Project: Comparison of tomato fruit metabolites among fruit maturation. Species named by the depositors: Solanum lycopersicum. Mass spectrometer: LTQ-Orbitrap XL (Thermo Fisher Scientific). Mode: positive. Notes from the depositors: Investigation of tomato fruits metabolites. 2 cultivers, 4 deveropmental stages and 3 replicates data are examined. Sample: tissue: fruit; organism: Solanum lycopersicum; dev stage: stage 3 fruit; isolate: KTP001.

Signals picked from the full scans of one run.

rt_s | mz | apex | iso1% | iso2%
1886 | 353.138 | 8.1e4 | - | -
1886 | 578.232 | 5.0e4 | - | -
1886 | 578.075 | 4.7e4 | - | -
1886 | 578.060 | 4.7e4 | - | -
1886 | 578.164 | 4.0e4 | - | -
1886 | 269.138 | 3.5e4 | - | -
1888 | 327.085 | 8.4e4 | - | -
1888 | 578.101 | 4.3e4 | - | -
1888 | 641.271 | 3.8e4 | - | -
1888 | 578.151 | 3.6e4 | - | -
1888 | 460.179 | 3.4e4 | - | -
1888 | 577.964 | 3.4e4 | - | -
1890 | 199.280 | 8.1e4 | - | -
1890 | 578.214 | 6.1e4 | - | -
1890 | 578.286 | 4.0e4 | - | -
1890 | 578.130 | 3.5e4 | - | -
1890 | 237.149 | 3.5e4 | - | -
1892 | 195.088 | 2.4e5 | - | -
1892 | 327.088 | 6.4e4 | - | -
1892 | 199.277 | 5.3e4 | - | -
1892 | 235.174 | 3.4e4 | - | -
1894 | 149.023 | 3.7e4 | - | -
1898 | 327.057 | 5.5e4 | - | -
1901 | 199.279 | 8.5e4 | - | -
1901 | 327.064 | 5.8e4 | - | -
1901 | 577.956 | 3.8e4 | - | -
1903 | 577.981 | 3.5e4 | - | -
1905 | 115.075 | 5.7e4 | - | -
1907 | 578.121 | 3.6e4 | - | -
1907 | 578.168 | 3.6e4 | - | -
1909 | 578.050 | 3.5e4 | - | -
1911 | 113.060 | 5.4e4 | - | -
1915 | 235.174 | 3.5e4 | - | -
1916 | 243.123 | 3.9e4 | - | -
1916 | 578.180 | 3.9e4 | - | -
1918 | 327.066 | 4.9e4 | - | -
1918 | 288.181 | 4.0e4 | - | -
1920 | 578.324 | 3.9e4 | - | -
1922 | 578.307 | 3.8e4 | - | -
1922 | 578.293 | 3.6e4 | - | -
